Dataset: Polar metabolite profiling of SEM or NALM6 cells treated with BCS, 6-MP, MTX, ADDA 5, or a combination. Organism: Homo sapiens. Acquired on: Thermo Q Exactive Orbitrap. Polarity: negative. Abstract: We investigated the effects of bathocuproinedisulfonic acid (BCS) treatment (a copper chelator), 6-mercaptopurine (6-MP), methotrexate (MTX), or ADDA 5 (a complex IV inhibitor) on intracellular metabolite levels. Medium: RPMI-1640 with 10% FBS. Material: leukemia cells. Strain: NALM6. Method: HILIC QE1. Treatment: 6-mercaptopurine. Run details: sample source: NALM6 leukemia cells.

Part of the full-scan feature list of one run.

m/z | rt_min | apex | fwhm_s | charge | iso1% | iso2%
277.995 | 10.03 | 6.6e5 | 4 | - | - | -
322.981 | 10.03 | 6.6e5 | 3 | 1 | 18 | -
277.944 | 10.03 | 5.7e5 | 4 | - | - | -
424.056 | 10.03 | 5.3e5 | 6 | - | - | -
365.084 | 10.06 | 2.1e6 | 5 | 1 | 14 | 3
456.993 | 10.19 | 3.8e6 | 5 | 1 | 15 | -
438.982 | 10.19 | 6.1e5 | 6 | 1 | 15 | -
534.971 | 10.19 | 5.8e5 | 6 | 1 | 14 | -
351.038 | 10.19 | 1.2e6 | 5 | 1 | 14 | -
379.033 | 10.19 | 8.2e5 | 6 | - | - | -
307.048 | 10.19 | 6.9e5 | 11 | 1 | 10 | -
279.053 | 10.19 | 5.9e5 | 8 | - | - | -
565.048 | 10.21 | 5.8e6 | 4 | 1 | 17 | 5
505.989 | 10.21 | 4.5e6 | 4 | 1 | 11 | 3
437.019 | 10.21 | 1.5e6 | 9 | 1 | 16 | -
135.025 | 10.22 | 2.0e6 | 10 | - | - | -
135.026 | 10.22 | 1.7e6 | 6 | - | - | -
123.999 | 10.22 | 1.0e6 | 8 | - | - | -
164.056 | 10.22 | 9.9e5 | 8 | - | - | -
157.012 | 10.22 | 8.4e5 | 8 | - | - | -
245.971 | 10.22 | 7.4e5 | 6 | - | - | -
161.026 | 10.22 | 5.9e5 | 8 | - | - | -
128.035 | 10.25 | 7.4e6 | 8 | 1 | 5 | -
147.030 | 10.25 | 7.3e6 | 6 | - | - | -
75.009 | 10.25 | 6.0e6 | 8 | - | - | -
257.982 | 10.25 | 5.3e6 | 4 | 1 | 11 | 9
88.988 | 10.25 | 4.0e6 | 5 | - | - | -
127.004 | 10.25 | 3.9e6 | 10 | - | - | -
133.014 | 10.25 | 3.1e6 | 11 | - | - | -
213.982 | 10.25 | 2.9e6 | 8 | - | - | -
182.010 | 10.25 | 2.9e6 | 8 | - | - | -
138.020 | 10.25 | 2.4e6 | 10 | - | - | -
169.992 | 10.25 | 2.4e6 | 8 | 1 | 13 | -
282.020 | 10.25 | 2.0e6 | 8 | 2 | 25 | -
173.009 | 10.25 | 2.0e6 | 6 | - | - | -
117.019 | 10.25 | 1.9e6 | 6 | - | - | -
139.023 | 10.25 | 1.9e6 | 5 | - | - | -
415.037 | 10.25 | 1.8e6 | 4 | 1 | 21 | -
154.015 | 10.25 | 1.7e6 | 8 | - | - | -
115.004 | 10.25 | 1.6e6 | 6 | - | - | -
110.025 | 10.25 | 1.6e6 | 8 | - | - | -
179.056 | 10.25 | 1.6e6 | 10 | - | - | -
138.986 | 10.25 | 1.4e6 | 5 | - | - | -
228.997 | 10.25 | 1.4e6 | 11 | - | - | -
136.040 | 10.25 | 1.2e6 | 6 | - | - | -
134.048 | 10.25 | 1.2e6 | 5 | - | - | -
109.041 | 10.25 | 1.1e6 | 5 | - | - | -
165.040 | 10.25 | 1.1e6 | 8 | - | - | -
89.006 | 10.25 | 1.0e6 | 6 | - | - | -
142.999 | 10.25 | 9.8e5 | 10 | - | - | -
350.976 | 10.25 | 9.2e5 | 4 | - | - | -
264.474 | 10.25 | 9.1e5 | 3 | - | - | -
152.989 | 10.25 | 8.5e5 | 5 | - | - | -
110.991 | 10.25 | 8.5e5 | 5 | - | - | -
146.046 | 10.25 | 8.3e5 | 5 | - | - | -
126.020 | 10.25 | 8.2e5 | 8 | - | - | -
166.014 | 10.25 | 7.8e5 | 6 | - | - | -
122.025 | 10.25 | 7.4e5 | 6 | - | - | -
154.999 | 10.25 | 7.1e5 | 10 | - | - | -
153.031 | 10.25 | 6.8e5 | 5 | - | - | -
366.970 | 10.25 | 6.6e5 | 4 | - | - | -
71.014 | 10.25 | 5.4e5 | 8 | - | - | -
263.476 | 10.27 | 2.9e6 | 6 | 2 | 29 | -
735.981 | 10.27 | 5.6e5 | 11 | - | - | -
357.970 | 10.41 | 7.2e6 | 3 | 1 | 14 | 8
368.008 | 10.41 | 5.6e6 | 7 | 1 | 13 | 4
393.012 | 10.41 | 4.2e6 | 3 | 1 | 12 | -
306.986 | 10.41 | 3.7e6 | 4 | - | - | -
137.034 | 10.41 | 2.4e6 | 11 | - | - | -
351.038 | 10.41 | 2.4e6 | 4 | - | - | -
379.033 | 10.41 | 1.6e6 | 4 | 1 | 14 | -
135.035 | 10.41 | 1.4e6 | 16 | - | - | -
156.030 | 10.41 | 1.3e6 | 10 | - | - | -
302.052 | 10.41 | 1.3e6 | 3 | 1 | 17 | -
527.958 | 10.41 | 1.2e6 | 10 | - | - | -
392.016 | 10.41 | 1.1e6 | 4 | - | - | -
135.025 | 10.41 | 1.1e6 | 8 | - | - | -
307.048 | 10.41 | 1.0e6 | 3 | 1 | 12 | 51
426.955 | 10.41 | 1.0e6 | 3 | 1 | 17 | 8
157.012 | 10.41 | 9.8e5 | 26 | - | - | -
279.053 | 10.41 | 8.5e5 | 5 | - | - | -
317.015 | 10.41 | 6.3e5 | 6 | - | - | -
549.970 | 10.41 | 5.7e5 | 5 | 1 | 23 | -
406.032 | 10.41 | 5.7e5 | 5 | - | - | -
135.025 | 10.44 | 1.5e6 | 11 | - | - | -
145.014 | 10.46 | 8.1e6 | 16 | - | - | -
75.009 | 10.46 | 8.1e6 | 10 | - | - | -
257.982 | 10.46 | 4.9e6 | 3 | 1 | 13 | 14
111.009 | 10.46 | 3.3e6 | 18 | 1 | 6 | -
88.988 | 10.46 | 2.9e6 | 11 | - | - | -
263.475 | 10.46 | 2.7e6 | 10 | - | - | -
208.018 | 10.46 | 2.7e6 | 11 | - | - | -
96.970 | 10.46 | 2.6e6 | 11 | - | - | -
87.009 | 10.46 | 2.5e6 | 11 | - | - | -
101.024 | 10.46 | 2.3e6 | 11 | - | - | -
191.020 | 10.46 | 2.3e6 | 10 | - | - | -
426.022 | 10.46 | 2.2e6 | 3 | - | - | -
99.009 | 10.46 | 2.1e6 | 16 | - | - | -
135.034 | 10.46 | 1.8e6 | 8 | 1 | 13 | -
80.965 | 10.46 | 1.7e6 | 10 | - | - | -
